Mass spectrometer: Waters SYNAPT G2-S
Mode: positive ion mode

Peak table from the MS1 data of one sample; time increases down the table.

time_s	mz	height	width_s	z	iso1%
453	494.280	9.5e2	12	-	-
453	277.178	3.6e2	28	-	-
453	273.095	2.3e2	15	-	-
453	104.954	2.2e2	60	-	-
457	323.183	1.5e3	20	-	-
457	112.955	4.1e2	20	-	-
457	157.084	3.2e2	40	-	-
457	123.092	2.2e2	28	-	-
457	142.992	2.1e2	31	-	-
457	125.964	2.0e2	39	-	-
461	228.268	8.5e2	24	-	-
461	153.066	2.9e2	49	-	-
461	285.130	2.8e2	28	-	-
466	421.217	8.5e2	28	-	-
466	293.171	6.3e2	20	-	-
466	305.171	4.0e2	31	-	-
466	219.173	3.7e2	31	-	-
466	100.013	2.8e2	64	-	-
469	282.221	5.7e2	76	-	-
469	193.131	3.2e2	67	-	-
469	118.968	2.7e2	39	-	-
469	218.108	1.7e2	44	-	-
474	236.168	4.0e2	28	-	-
474	142.984	3.1e2	28	-	-
474	279.194	2.5e2	23	-	-
477	249.183	1.9e3	20	-	-
477	304.299	1.9e3	16	-	-
477	117.960	1.8e3	104	-	-
477	149.096	1.2e3	20	-	-
477	100.510	1.0e3	88	-	-
477	143.959	8.4e2	79	-	-
477	138.980	5.0e2	51	-	-
477	101.958	3.2e2	56	-	-
477	140.962	3.1e2	41	-	-
481	186.185	1.0e3	12	-	-
481	102.954	8.1e2	96	-	-
481	293.207	6.8e2	28	-	-
481	245.151	6.2e2	23	-	-
481	101.964	5.2e2	67	-	-
481	325.200	2.5e2	24	-	-
481	101.508	1.8e2	28	-	-
485	259.166	1.1e3	20	-	-
485	351.213	1.1e3	20	-	-
485	137.965	4.5e2	79	-	-
485	135.117	2.6e2	28	-	-
485	138.972	2.6e2	51	-	-
485	101.011	2.0e2	41	-	-
489	286.310	1.6e3	20	-	-
489	385.181	8.6e2	13	-	-
489	317.120	5.7e2	67	-	-
489	119.957	3.2e2	43	-	-
489	319.225	2.5e2	28	-	-
493	114.066	6.4e2	36	-	-
493	132.055	3.9e2	31	-	-
497	385.177	1.1e3	31	-	-
497	187.126	5.1e2	92	-	-
497	133.930	3.1e2	28	-	-
502	320.256	1.7e3	20	-	-
502	436.343	9.6e2	28	-	-
502	103.956	6.6e2	48	-	-
502	143.981	6.1e2	79	-	-
502	466.297	5.1e2	28	-	-
502	329.208	5.1e2	23	-	-
502	182.962	4.8e2	40	-	-
502	280.263	4.6e2	16	-	-
502	235.206	3.2e2	61	-	-
502	104.071	2.8e2	51	-	-
502	361.147	2.6e2	64	-	-
505	126.960	1.4e3	72	-	-
505	243.884	9.8e2	121	-	-
505	133.975	6.0e2	67	-	-
505	171.099	3.8e2	23	-	-
505	414.267	3.8e2	67	-	-
505	230.140	2.9e2	56	-	-
505	273.093	2.9e2	36	-	-
509	133.064	1.8e3	81	-	-
509	263.198	1.1e3	23	-	-
509	112.967	7.3e2	25	-	-
509	245.880	5.2e2	52	-	-
509	174.090	4.0e2	76	-	-
509	654.373	4.0e2	33	-	-
509	284.815	2.9e2	61	-	-
513	201.074	3.8e2	36	-	-
517	676.393	1.6e3	37	-	-
522	620.354	1.4e3	29	-	-
522	165.991	1.2e3	108	-	-
522	215.889	1.1e3	57	-	-
525	221.138	1.6e3	24	-	-
525	701.390	1.5e3	17	-	-
525	626.346	1.3e3	25	-	-
525	265.164	1.2e3	20	-	-
530	291.230	1.5e3	32	-	-
530	654.884	1.1e3	33	-	-
534	600.353	1.6e3	25	-	-
537	389.216	1.8e3	12	-	-
545	550.430	1.5e3	17	-	-
545	511.833	1.2e3	12	-	-
545	619.433	8.6e2	17	-	-
550	448.272	1.9e3	17	-	-
550	321.241	8.0e2	17	-	-
550	625.373	7.7e2	17	-	-
550	156.042	3.6e2	109	-	-
554	305.245	1.3e3	25	-	-
554	399.214	6.7e2	25	-	-
554	313.235	5.3e2	48	-	-
554	385.178	4.1e2	32	-	-
558	443.334	1.7e3	32	-	-
558	579.350	1.6e3	12	-	-
558	487.358	1.1e3	28	1	25
558	531.385	5.8e2	28	-	-
558	245.879	4.1e2	28	-	-
558	258.821	3.8e2	36	-	-
558	401.141	2.7e2	64	-	-
558	133.975	2.5e2	20	-	-
562	226.159	6.6e2	76	-	-
562	622.469	6.5e2	23	-	-
562	174.090	4.8e2	23	-	-
562	149.024	4.7e2	45	-	-
562	136.049	4.5e2	92	-	-
562	229.068	4.5e2	159	-	-
562	497.393	3.2e2	20	-	-
562	152.022	2.7e2	36	-	-
565	355.246	1.2e3	32	-	-
565	233.078	8.6e2	36	-	-
565	362.762	6.1e2	84	-	-
565	144.102	5.6e2	43	-	-
565	215.088	5.1e2	25	-	-
565	545.400	4.8e2	15	-	-
565	359.105	4.6e2	25	-	-
565	289.154	4.6e2	84	-	-
565	185.889	4.3e2	79	-	-
565	377.326	3.9e2	20	-	-
565	462.686	3.2e2	33	-	-
565	365.105	3.0e2	25	-	-
565	104.071	2.8e2	35	-	-
565	329.208	2.8e2	17	-	-
565	307.188	2.7e2	96	-	-
570	371.255	1.9e3	20	-	-
570	337.104	1.1e3	104	-	-
570	343.131	9.8e2	35	-	-
570	319.261	7.1e2	20	-	-
570	143.959	6.8e2	56	-	-
570	138.055	6.5e2	68	-	-
570	174.082	6.5e2	96	-	-
570	346.787	5.5e2	33	-	-
570	329.230	5.1e2	61	-	-
570	664.515	4.1e2	35	-	-
570	102.954	3.4e2	45	-	-
570	395.240	3.3e2	20	-	-
570	162.907	3.2e2	53	-	-
570	446.712	3.0e2	36	-	-
570	324.806	3.0e2	36	-	-
570	342.774	2.7e2	48	-	-
570	126.067	2.3e2	41	-	-
574	185.115	7.3e2	116	-	-
574	216.129	7.2e2	48	-	-
574	218.107	6.8e2	40	-	-
574	366.138	6.2e2	84	-	-
574	595.344	5.8e2	40	-	-
574	402.357	5.8e2	97	-	-
574	207.111	5.8e2	64	-	-
574	114.092	4.1e2	97	-	-
574	302.079	3.9e2	76	-	-
574	393.298	3.9e2	25	-	-
574	202.862	3.5e2	96	-	-
574	241.178	3.4e2	48	-	-
574	308.206	2.5e2	28	-	-
574	362.149	1.7e2	25	-	-
578	327.100	1.9e3	25	-	-
578	284.815	1.3e3	56	-	-
578	425.285	7.3e2	13	-	-
578	220.112	6.4e2	68	-	-
578	258.279	5.9e2	48	-	-
578	136.022	5.4e2	203	-	-
578	343.072	5.0e2	16	-	-
578	181.072	4.7e2	28	-	-
578	623.373	4.1e2	48	-	-
578	352.812	4.0e2	72	-	-
578	378.734	3.9e2	40	-	-
578	182.894	3.7e2	36	-	-
578	325.234	3.3e2	20	-	-
578	261.147	3.0e2	49	-	-
578	232.170	2.4e2	108	-	-
578	155.155	2.4e2	40	-	-
582	216.837	1.1e3	79	-	-
582	268.850	1.1e3	84	-	-
582	369.260	1.0e3	28	-	-
582	187.126	1.0e3	140	-	-
582	350.252	4.5e2	28	-	-
582	379.111	4.5e2	16	-	-
582	194.130	4.3e2	44	-	-
582	471.328	4.0e2	20	-	-
582	137.071	3.9e2	48	-	-
582	145.955	3.9e2	48	-	-
582	359.205	3.7e2	15	-	-
582	388.851	3.2e2	127	-	-
582	162.113	2.9e2	56	-	-
582	206.876	2.7e2	36	-	-
582	151.086	2.4e2	25	-	-
582	326.808	2.4e2	40	-	-
582	158.153	2.2e2	32	-	-
587	317.120	1.7e3	248	-	-
587	282.222	1.4e3	53	-	-
587	383.277	1.0e3	20	-	-
587	360.243	9.9e2	124	-	-
587	368.775	9.2e2	44	-	-
587	609.356	6.8e2	23	-	-
587	180.113	4.3e2	68	-	-
587	172.153	4.3e2	79	-	-
587	304.299	4.2e2	99	-	-
587	190.097	3.7e2	202	-	-
587	164.081	2.6e2	28	-	-
587	445.168	2.5e2	56	-	-
587	168.114	2.3e2	33	-	-
590	250.178	8.3e2	16	-	-
590	320.864	7.5e2	84	-	-
590	346.790	4.5e2	76	-	-
590	201.111	4.4e2	125	-	-
590	360.362	3.6e2	76	-	-
590	384.751	2.9e2	20	-	-
590	192.137	2.6e2	44	-	-
594	273.094	1.4e3	184	-	-
594	114.066	1.1e3	104	-	-
594	261.131	9.5e2	84	-	-
594	352.803	8.0e2	48	-	-
594	336.837	7.0e2	79	-	-
594	472.811	4.2e2	95	-	-
594	201.863	3.3e2	104	-	-
594	199.095	2.9e2	40	-	-
594	404.824	2.7e2	36	-	-
594	572.740	2.4e2	31	-	-
594	167.079	2.3e2	33	-	-
598	261.110	1.2e3	104	-	-
598	300.788	7.5e2	60	-	-
598	326.378	6.0e2	96	-	-
598	405.174	5.5e2	153	-	-
598	316.762	4.3e2	61	-	-
598	285.131	4.1e2	103	-	-
598	373.219	3.9e2	64	-	-
598	608.785	3.0e2	84	-	-
598	342.853	2.7e2	56	-	-
598	588.709	2.6e2	25	-	-
602	301.075	1.6e3	151	-	-
602	236.168	9.4e2	101	-	-
602	176.119	9.3e2	28	-	-
602	140.069	7.9e2	21	-	-
602	313.162	5.2e2	68	-	-
602	285.203	5.0e2	59	-	-
602	293.172	4.2e2	64	-	-
602	207.123	3.2e2	41	-	-
602	436.762	2.7e2	36	-	-
602	141.067	2.7e2	53	-	-
602	184.110	2.4e2	28	-	-
602	181.072	2.0e2	40	-	-
606	252.876	1.0e3	100	-	-
606	332.331	9.5e2	183	-	-
606	239.089	5.0e2	168	-	-
606	376.217	3.2e2	105	-	-
606	420.800	3.0e2	44	-	-
606	163.123	3.0e2	200	-	-
606	251.127	3.0e2	33	-	-
606	343.173	2.6e2	20	-	-
606	182.190	1.9e2	31	-	-
610	385.235	2.0e3	16	-	-
610	361.147	9.8e2	99	-	-
610	284.295	7.2e2	28	-	-
610	134.071	5.0e2	40	-	-
610	193.132	4.6e2	60	-	-
610	308.208	4.1e2	40	-	-
610	175.098	3.4e2	51	-	-
610	183.094	2.7e2	44	-	-
610	359.201	2.7e2	56	-	-
610	243.882	2.7e2	31	-	-
610	139.051	2.5e2	43	-	-
610	259.152	2.5e2	36	-	-
615	427.339	1.5e3	15	-	-
615	339.287	1.2e3	20	-	-
615	271.188	7.5e2	140	-	-
615	215.089	6.2e2	95	-	-
615	216.125	3.7e2	33	-	-
615	166.133	2.9e2	20	-	-
615	132.081	2.8e2	103	-	-
615	530.846	2.8e2	59	-	-
615	427.210	2.5e2	23	-	-
615	234.892	2.4e2	43	-	-
615	310.835	2.2e2	20	-	-
618	243.120	8.8e2	104	-	-
618	224.030	4.8e2	100	-	-
618	232.811	4.3e2	64	-	-
618	398.240	3.6e2	23	-	-
618	305.156	3.4e2	89	-	-
618	404.824	3.4e2	71	-	-
618	286.310	2.6e2	48	-	-
618	489.196	2.1e2	67	-	-
621	103.075	5.0e2	235	-	-
621	257.100	3.3e2	51	-	-
621	358.366	3.0e2	52	-	-
621	350.271	2.5e2	33	-	-
621	156.080	2.4e2	39	-	-
621	200.184	2.3e2	24	-	-
621	556.769	2.3e2	31	-	-
621	221.119	2.2e2	64	-	-
621	246.208	2.1e2	48	-	-
621	329.158	1.9e2	49	-	-
626	194.118	9.1e2	51	-	-
626	331.209	8.4e2	140	-	-
626	329.193	4.1e2	170	-	-
626	540.801	2.7e2	24	-	-
626	164.082	1.7e2	44	-	-
630	257.136	1.2e3	260	-	-
630	705.508	5.5e2	16	-	-
630	221.162	3.3e2	95	-	-
630	788.595	2.3e2	23	-	-
630	504.752	2.3e2	44	-	-
630	353.209	2.0e2	52	-	-
634	375.214	8.2e2	247	-	-
634	734.810	4.2e2	48	-	-
634	167.118	3.7e2	48	-	-
634	718.835	3.7e2	139	-	-
634	175.086	3.2e2	24	-	-
634	368.868	3.0e2	24	-	-
634	313.237	2.9e2	16	-	-
634	184.110	2.6e2	16	-	-
634	181.133	2.6e2	64	-	-
634	279.157	2.6e2	31	-	-
634	190.135	2.4e2	39	-	-
634	262.181	2.3e2	28	-	-
638	280.096	4.7e2	251	-	-
638	157.084	3.8e2	164	-	-
638	303.104	3.2e2	119	-	-
638	299.146	2.5e2	20	-	-
638	171.119	2.0e2	20	-	-
638	260.897	1.8e2	28	-	-
638	149.091	1.7e2	36	-	-
638	445.166	1.6e2	23	-	-
638	291.156	1.6e2	28	-	-
642	158.097	1.0e3	215	-	-
642	551.402	8.1e2	20	-	-
642	333.093	5.5e2	127	-	-
642	287.146	4.3e2	136	-	-
642	166.109	3.7e2	39	-	-
642	787.585	3.0e2	28	-	-
642	168.113	2.9e2	41	-	-
642	761.565	2.6e2	24	-	-
642	178.096	1.8e2	41	-	-
646	125.107	1.6e3	218	-	-
646	146.981	1.1e3	36	-	-
646	315.178	9.6e2	117	-	-
646	231.121	6.1e2	140	-	-
646	192.113	3.4e2	184	-	-
646	352.102	3.3e2	95	-	-
646	241.176	3.0e2	49	-	-
646	240.004	2.3e2	83	-	-
646	243.086	2.2e2	28	-	-
646	353.098	1.9e2	28	-	-
646	140.083	1.8e2	28	-	-
646	465.171	1.8e2	39	-	-
646	719.538	1.7e2	23	-	-
649	201.073	1.1e3	251	-	-
649	430.388	5.5e2	72	-	-
649	188.119	3.8e2	41	-	-
649	262.114	2.9e2	95	-	-
649	257.099	2.9e2	31	-	-
649	124.923	2.7e2	103	-	-
649	376.258	2.6e2	31	-	-
649	302.166	2.5e2	51	-	-
649	160.087	2.4e2	67	-	-
649	189.049	2.3e2	31	-	-
649	284.331	1.9e2	20	-	-
649	218.919	1.9e2	33	-	-
654	245.100	9.6e2	243	-	-
654	150.103	6.9e2	228	-	-
654	301.162	6.8e2	148	-	-
654	377.121	4.0e2	75	-	-
654	429.317	3.8e2	20	-	-
654	181.110	3.3e2	87	-	-
654	161.107	3.2e2	36	-	-
654	180.066	2.9e2	41	-	-
654	834.745	2.1e2	41	-	-
657	582.399	1.2e3	16	2	46
657	230.248	1.0e3	240	-	-
657	283.224	3.1e2	116	-	-
657	251.124	3.0e2	52	-	-
657	293.171	2.6e2	49	-	-
657	373.221	2.5e2	119	-	-
657	173.107	1.9e2	33	-	-
657	227.956	1.7e2	31	-	-
662	271.152	8.3e2	159	-	-
662	187.095	6.3e2	159	-	-
662	359.205	3.8e2	68	-	-
662	682.794	2.5e2	56	-	-
662	163.087	2.4e2	67	-	-
662	152.107	2.4e2	44	-	-
662	121.077	1.9e2	36	-	-
666	457.270	1.8e3	23	1	35
666	153.102	5.6e2	44	-	-
666	498.900	3.9e2	120	-	-
666	135.092	3.3e2	71	-	-
666	249.048	2.7e2	36	-	-
666	177.139	2.4e2	20	-	-
